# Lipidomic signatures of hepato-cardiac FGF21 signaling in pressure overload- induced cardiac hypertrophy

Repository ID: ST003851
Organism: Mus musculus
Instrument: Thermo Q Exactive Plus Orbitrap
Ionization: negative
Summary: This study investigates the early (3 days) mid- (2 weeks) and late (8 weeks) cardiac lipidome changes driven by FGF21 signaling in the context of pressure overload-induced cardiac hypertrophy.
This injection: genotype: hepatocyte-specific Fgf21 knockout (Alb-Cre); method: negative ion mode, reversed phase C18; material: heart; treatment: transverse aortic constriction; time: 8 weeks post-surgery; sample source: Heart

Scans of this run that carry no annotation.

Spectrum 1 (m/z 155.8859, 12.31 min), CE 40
155.886 (100), 139.891 (10), 84.044 (4), 58.028 (3), 65.919 (1)

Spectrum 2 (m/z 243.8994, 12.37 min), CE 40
61.987 (100), 159.893 (21), 197.906 (19), 243.900 (17), 200.851 (6), 99.924 (4), 151.912 (2), 115.920 (2), 100.924 (2)

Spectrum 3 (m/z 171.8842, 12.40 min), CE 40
125.891 (100), 61.987 (65), 130.086 (45), 58.028 (21), 128.107 (14), 112.075 (14), 154.086 (11), 171.884 (4), 59.012 (2)

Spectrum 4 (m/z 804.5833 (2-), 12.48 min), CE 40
804.585 (100), 328.237 (38), 327.232 (28), 329.240 (21), 744.567 (16), 284.247 (14), 493.349 (13), 281.248 (11), 283.243 (9), 140.010 (7), 494.354 (6), 196.037 (6), 255.233 (5), 168.043 (4), 956.797 (4), 343.209 (4), 476.340 (4), 255.801 (4)

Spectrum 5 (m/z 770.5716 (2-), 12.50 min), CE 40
279.233 (100), 770.572 (68), 311.296 (55), 307.263 (20), 283.265 (8), 860.535 (4), 842.448 (4), 215.623 (4), 1104.885 (4), 248.771 (4), 117.370 (4), 196.038 (3), 882.426 (3), 129.871 (3), 115.214 (3), 116.799 (3)

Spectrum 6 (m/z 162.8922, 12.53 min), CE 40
162.893 (100), 145.890 (7), 92.994 (6), 142.992 (3), 116.920 (2), 118.991 (1), 119.049 (1), 70.012 (1), 91.018 (1)

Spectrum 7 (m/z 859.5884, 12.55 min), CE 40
115.919 (100), 158.975 (24), 100.932 (4), 116.927 (2), 336.292 (2), 637.328 (2)

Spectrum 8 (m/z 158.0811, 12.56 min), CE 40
115.919 (100), 116.070 (28), 58.028 (24), 158.081 (12), 140.071 (8), 114.091 (8), 98.060 (4), 141.889 (4), 116.928 (3), 100.932 (2)

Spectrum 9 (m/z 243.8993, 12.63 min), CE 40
61.987 (100), 159.893 (51), 197.906 (19), 243.900 (17), 200.851 (11), 115.919 (9), 99.924 (9), 100.925 (5), 158.892 (4), 151.912 (2)

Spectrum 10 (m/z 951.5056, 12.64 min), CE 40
78.957 (100), 595.270 (42), 567.273 (33), 859.496 (19), 493.350 (17), 549.262 (15), 919.625 (14), 196.037 (13), 710.396 (13), 139.906 (12), 728.004 (12), 89.922 (12)

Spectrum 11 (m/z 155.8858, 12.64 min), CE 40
155.886 (100), 139.891 (9), 84.044 (5), 58.028 (4), 123.032 (2), 85.028 (1), 74.045 (1)

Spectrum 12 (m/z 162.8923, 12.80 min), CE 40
162.893 (100), 145.890 (6), 92.994 (5), 142.992 (3), 116.920 (2), 118.992 (2), 91.017 (1), 121.040 (1), 94.992 (1), 119.049 (1), 135.044 (1)

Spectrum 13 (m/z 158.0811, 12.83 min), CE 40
115.919 (100), 116.070 (32), 58.028 (27), 158.081 (13), 114.091 (8), 140.071 (8), 141.889 (6), 98.060 (5), 116.927 (4), 99.924 (3), 142.890 (2), 100.932 (2), 113.925 (2)

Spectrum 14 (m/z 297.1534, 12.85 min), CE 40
297.153 (100), 183.011 (47), 197.027 (7), 256.985 (3), 228.990 (2), 184.019 (2), 216.010 (2), 276.989 (2), 216.992 (1), 79.956 (1), 199.850 (1), 170.003 (1), 214.893 (1), 203.792 (1)

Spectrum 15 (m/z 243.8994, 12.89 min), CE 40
61.987 (100), 197.906 (21), 159.893 (19), 243.900 (19), 200.851 (5), 99.924 (4), 151.912 (2)

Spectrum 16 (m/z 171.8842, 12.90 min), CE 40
125.891 (100), 61.987 (68), 130.086 (43), 58.028 (19), 154.087 (14), 128.107 (14), 112.075 (11), 171.884 (5), 139.891 (2)

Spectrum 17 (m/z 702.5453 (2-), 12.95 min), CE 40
255.233 (100), 702.546 (35), 283.264 (5), 464.314 (4), 140.010 (2), 267.270 (2), 723.138 (2), 446.307 (2)

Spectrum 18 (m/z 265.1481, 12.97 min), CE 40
96.959 (100), 265.148 (79), 216.990 (10), 244.985 (9), 178.991 (9), 224.998 (7), 204.991 (7), 112.984 (4), 245.006 (4), 176.996 (4), 68.994 (4), 161.002 (3), 156.989 (3), 140.995 (3), 70.080 (3), 82.894 (3)

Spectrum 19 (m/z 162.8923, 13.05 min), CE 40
162.893 (100), 92.994 (11), 145.890 (6), 142.992 (5), 116.920 (4), 118.992 (2), 68.994 (2), 70.013 (1), 91.018 (1), 143.011 (1), 119.049 (1), 114.998 (1), 128.032 (1), 61.975 (1)

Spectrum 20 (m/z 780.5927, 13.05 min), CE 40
331.265 (100), 780.592 (27), 78.957 (19), 466.333 (13), 140.011 (7), 69.980 (7), 464.034 (4), 134.146 (4), 391.065 (3), 301.817 (3)

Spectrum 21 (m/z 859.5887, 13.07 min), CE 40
115.919 (100), 158.975 (24), 78.958 (3), 116.927 (2), 99.924 (2), 100.932 (2)

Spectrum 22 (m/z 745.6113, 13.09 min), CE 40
96.504 (100), 699.606 (76), 460.579 (40), 135.810 (37), 107.757 (37), 65.779 (36), 112.433 (34), 52.620 (33), 143.292 (33), 89.644 (31)

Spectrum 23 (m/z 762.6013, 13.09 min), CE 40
61.987 (100), 255.234 (11), 698.592 (3), 290.778 (2), 554.076 (2), 309.995 (2)

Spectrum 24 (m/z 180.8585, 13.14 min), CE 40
180.858 (100), 163.887 (8), 164.894 (5), 79.956 (4), 68.994 (4), 92.992 (4), 136.982 (4), 140.995 (2), 132.989 (2), 161.001 (2), 160.985 (2), 94.993 (1), 115.920 (1), 108.851 (1), 125.046 (1), 104.995 (1)

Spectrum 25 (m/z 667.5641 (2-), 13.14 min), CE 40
96.512 (100), 873.808 (82), 616.706 (81), 303.537 (73), 221.307 (67), 167.241 (66), 415.993 (66), 291.363 (65), 223.139 (61), 277.315 (60), 282.556 (58), 93.719 (54)

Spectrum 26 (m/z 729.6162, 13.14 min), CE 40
281.249 (100), 282.252 (78), 78.957 (23), 465.319 (6), 309.281 (5), 140.011 (5), 464.314 (4), 196.038 (4), 310.285 (3), 551.146 (2), 191.851 (2), 283.264 (2), 122.000 (2)

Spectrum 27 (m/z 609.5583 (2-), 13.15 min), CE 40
563.550 (100), 731.065 (63), 1161.713 (61), 109.972 (57), 278.317 (56), 119.522 (51), 235.933 (48), 175.438 (46), 108.351 (45)

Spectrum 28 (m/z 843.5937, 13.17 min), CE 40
115.919 (100), 158.975 (26), 78.958 (17), 783.639 (8), 116.927 (3)

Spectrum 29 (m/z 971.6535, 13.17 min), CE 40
115.919 (100), 158.975 (31), 116.927 (2)

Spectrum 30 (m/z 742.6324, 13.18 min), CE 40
61.987 (100)
